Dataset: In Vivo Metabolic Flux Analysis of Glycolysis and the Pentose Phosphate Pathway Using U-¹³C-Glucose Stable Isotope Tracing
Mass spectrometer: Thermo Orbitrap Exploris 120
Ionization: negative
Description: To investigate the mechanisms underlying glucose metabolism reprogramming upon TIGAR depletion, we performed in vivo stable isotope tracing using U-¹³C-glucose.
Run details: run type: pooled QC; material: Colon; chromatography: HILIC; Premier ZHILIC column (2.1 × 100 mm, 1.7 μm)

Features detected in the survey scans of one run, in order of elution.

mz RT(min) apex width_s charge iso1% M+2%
124.9914 1.05 1.9e5 3 - - -
176.9975 1.05 1.8e5 3 - - -
87.0086 1.06 2.3e5 2 - - -
149.9866 1.06 2.0e5 4 - - -
115.0400 1.07 2.6e5 2 - - -
145.0870 1.07 1.3e5 6 - - -
261.0074 1.08 1.4e5 2 - - -
116.9285 1.08 1.2e6 6 - - -
87.0087 1.08 5.6e5 3 - - -
468.3048 1.08 1.5e5 14 - - -
135.0441 1.08 1.5e5 1 - - -
120.0316 1.09 1.4e6 2 - - -
139.0765 1.09 3.4e5 3 1 9 -
84.9906 1.09 2.7e5 2 - - -
145.0268 1.09 2.5e5 2 - - -
160.0377 1.09 1.7e5 2 - - -
161.0217 1.09 1.5e5 2 - - -
96.0203 1.09 1.5e5 2 - - -
131.0714 1.09 1.4e5 7 - - -
118.0159 1.09 1.3e5 2 - - -
133.0268 1.09 1.3e5 3 - - -
119.0237 1.09 1.3e5 2 - - -
175.0183 1.10 5.2e5 3 1 9 -
572.2185 1.10 1.9e5 15 - - -
116.9285 1.11 1.4e6 9 - - -
135.0506 1.11 8.2e5 5 - - -
218.9968 1.11 2.6e5 2 - - -
540.1757 1.11 1.6e5 4 - - -
674.3769 1.12 1.0e6 4 1 43 10
366.0145 1.12 6.3e5 4 1 22 -
541.1720 1.12 6.1e5 4 1 23 5
348.0799 1.12 5.5e5 4 1 23 16
85.0043 1.12 5.4e5 2 - - -
533.1863 1.12 3.7e5 3 1 23 -
135.0445 1.12 2.9e5 3 - - -
227.9972 1.12 2.8e5 3 - - -
73.0295 1.12 2.6e5 5 - - -
606.2902 1.12 1.8e5 23 - - -
329.0851 1.12 3.8e5 4 1 11 -
489.2837 1.12 3.0e5 9 1 31 -
383.0280 1.12 3.0e5 5 - - -
382.0301 1.12 2.9e5 5 - - -
119.9761 1.12 2.5e5 7 - - -
408.1010 1.12 2.4e5 4 - - -
80.9168 1.12 2.2e5 7 - - -
136.8917 1.12 1.4e5 10 - - -
467.3013 1.13 4.2e5 29 - - -
505.2567 1.14 2.1e5 12 1 36 -
134.8946 1.15 4.4e5 12 - - -
549.2918 1.16 1.5e5 11 1 41 24
285.2071 1.16 1.3e5 10 - - -
503.2681 1.17 2.3e5 12 1 34 -
120.0315 1.18 3.4e5 2 - - -
194.9058 1.19 3.1e5 7 - - -
82.9541 1.21 9.1e5 2 - - -
84.9512 1.21 2.8e5 2 - - -
146.9659 1.22 6.2e5 14 - - -
254.9484 1.22 2.1e5 26 - - -
243.8993 1.22 1.5e5 6 - - -
170.8332 1.22 1.3e5 6 - - -
202.1084 1.22 1.3e5 7 - - -
359.0147 1.23 1.5e5 11 1 24 13
147.0299 1.25 4.4e5 3 - - -
110.0247 1.25 4.1e5 1 - - -
133.9918 1.25 1.5e5 3 - - -
379.0039 1.25 1.4e5 9 - - -
423.0301 1.27 3.1e5 3 1 26 22
82.0296 1.27 2.0e5 2 - - -
85.0043 1.27 7.5e5 5 - - -
158.9391 1.27 3.1e5 25 - - -
322.9884 1.27 2.2e5 6 - - -
363.0210 1.27 1.3e5 4 - - -
325.0653 1.28 9.5e5 3 1 13 -
525.0876 1.28 8.4e5 3 1 24 11
531.0824 1.28 4.6e5 2 1 36 20
547.0564 1.28 4.3e5 3 1 26 26
407.0556 1.28 4.0e5 3 1 31 19
359.0029 1.28 3.0e5 3 - - -
360.0008 1.28 3.0e5 3 - - -
244.0595 1.28 3.0e5 4 - - -
467.0643 1.28 2.7e5 3 1 35 25
344.0136 1.28 2.5e5 3 - - -
328.0399 1.28 2.3e5 4 - - -
543.0519 1.28 2.2e5 2 1 48 37
182.0459 1.28 2.2e5 4 - - -
607.0909 1.28 2.1e5 3 - - -
385.0739 1.28 1.8e5 4 1 27 -
566.0317 1.28 1.7e5 3 1 27 -
360.9986 1.28 1.6e5 3 - - -
341.0403 1.28 1.6e5 3 - - -
124.0404 1.28 1.6e5 4 - - -
585.0998 1.28 1.6e5 3 - - -
651.3494 1.28 1.5e5 4 1 49 -
591.1170 1.28 1.3e5 2 - - -
497.2137 1.28 1.3e5 5 1 36 -
791.1370 1.28 1.3e5 2 - - -
169.0175 1.28 1.3e5 2 - - -
152.0353 1.29 1.2e6 4 1 9 9
153.0305 1.29 1.0e6 4 1 10 -
93.0206 1.29 9.4e5 3 - - -
228.0513 1.29 9.2e5 3 1 10 -
140.0353 1.29 5.3e5 4 - - -
509.1137 1.29 5.0e5 2 1 23 -
112.9856 1.29 4.6e5 4 - - -
84.9906 1.29 3.3e5 3 - - -
145.0268 1.29 3.2e5 3 - - -
160.0376 1.29 2.9e5 3 - - -
78.9189 1.29 2.5e5 10 - - -
135.0418 1.29 2.5e5 4 - - -
161.0217 1.29 2.5e5 4 - - -
80.0016 1.29 2.3e5 4 - - -
146.0346 1.29 2.3e5 4 - - -
401.0514 1.29 2.3e5 3 1 25 -
132.0302 1.29 2.0e5 3 - - -
118.0159 1.29 2.0e5 4 - - -
96.0203 1.29 1.9e5 3 - - -
144.0315 1.29 1.8e5 4 - - -
483.0415 1.29 1.3e5 2 - - -
121.0156 1.29 1.3e5 5 - - -
177.0339 1.30 7.1e5 3 - - -
80.9652 1.30 2.8e5 4 - - -
117.9287 1.30 2.5e5 10 - - -
80.9168 1.30 2.4e5 10 - - -
192.0667 1.30 1.7e5 5 - - -
401.0827 1.30 6.9e5 2 1 17 -
417.0565 1.30 6.4e5 2 - - -
181.9951 1.30 3.2e5 3 - - -
435.0195 1.30 2.5e5 2 - - -
436.0186 1.30 2.3e5 2 - - -
461.0911 1.30 1.4e5 2 - - -
423.0511 1.30 1.3e5 2 - - -
477.0686 1.30 1.3e5 2 - - -
202.0788 1.31 1.3e6 5 1 10 -
203.0868 1.31 6.6e5 5 - - -
196.0087 1.31 2.9e5 6 - - -
101.0608 1.31 2.1e5 20 - - -
370.9743 1.31 1.9e5 2 - - -
439.0250 1.31 1.4e5 3 - - -
92.0253 1.32 7.2e5 2 1 5 -
379.1007 1.32 6.4e5 2 1 17 -
342.9873 1.32 4.7e5 3 1 20 -
195.0163 1.32 3.2e5 6 - - -
201.0709 1.32 2.6e5 5 - - -
124.0074 1.32 1.6e5 7 - - -
136.0284 1.33 4.0e5 4 - - -
232.9993 1.33 3.9e5 5 - - -
369.0378 1.33 2.9e5 3 - - -
328.9841 1.33 1.7e5 3 - - -
252.9673 1.33 1.5e5 4 - - -
309.0257 1.33 9.7e5 3 1 12 7
220.0088 1.33 8.9e5 3 1 7 -
326.9895 1.33 3.6e5 3 - - -
327.9869 1.33 3.0e5 3 - - -
235.9825 1.33 2.3e5 3 - - -
391.0164 1.33 2.2e5 3 1 28 29
219.9966 1.33 1.5e5 2 - - -
451.0390 1.33 1.4e5 3 - - -
364.9453 1.33 1.4e5 3 - - -
234.9565 1.34 1.1e6 3 1 9 -
112.0517 1.34 6.9e5 4 - - -
146.9660 1.34 6.3e5 3 - - -
251.9698 1.34 3.2e5 5 - - -
121.0295 1.34 2.6e5 5 - - -
359.0333 1.34 1.4e5 3 1 33 -
192.9899 1.35 2.0e5 3 - - -
134.0235 1.35 1.3e5 4 - - -
250.9719 1.36 4.5e5 5 - - -
299.0248 1.36 3.6e5 5 1 21 -
315.0001 1.36 1.9e5 4 - - -
217.0341 1.37 1.4e5 4 - - -
397.0027 1.37 1.3e5 2 - - -
112.0405 1.37 7.1e5 3 - - -
238.0490 1.37 4.8e5 3 1 9 32
196.9945 1.37 2.6e5 4 - - -
251.0787 1.37 2.0e5 3 1 11 -
178.9838 1.37 1.4e5 3 - - -
154.9475 1.38 7.9e5 3 - - -
172.9580 1.38 4.8e5 3 1 10 11
254.9486 1.38 2.9e5 9 - - -
236.9923 1.38 2.9e5 10 1 16 16
232.9249 1.38 1.7e5 3 - - -
204.0337 1.38 1.6e5 2 - - -
288.8989 1.38 1.4e5 9 - - -
209.0457 1.38 1.3e5 3 - - -
120.0316 1.39 3.2e5 6 - - -
379.0040 1.39 1.7e5 10 1 36 35
283.0287 1.39 1.4e5 9 1 21 16
245.0779 1.42 1.8e5 4 1 11 -
170.8333 1.42 1.3e5 7 - - -
131.0714 1.43 5.3e5 4 1 7 -
194.9059 1.43 2.1e5 10 - - -
117.0557 1.45 2.9e5 2 - - -
359.0149 1.45 2.0e5 10 1 20 -
119.9470 1.47 1.3e5 8 - - -
99.0087 1.48 7.1e5 4 1 5 -
236.9711 1.49 3.1e5 29 - - -
226.9964 1.49 1.1e6 3 1 7 33
290.9450 1.49 6.4e5 4 1 13 -
191.0197 1.49 2.9e5 3 - - -
208.9858 1.49 2.4e5 3 - - -
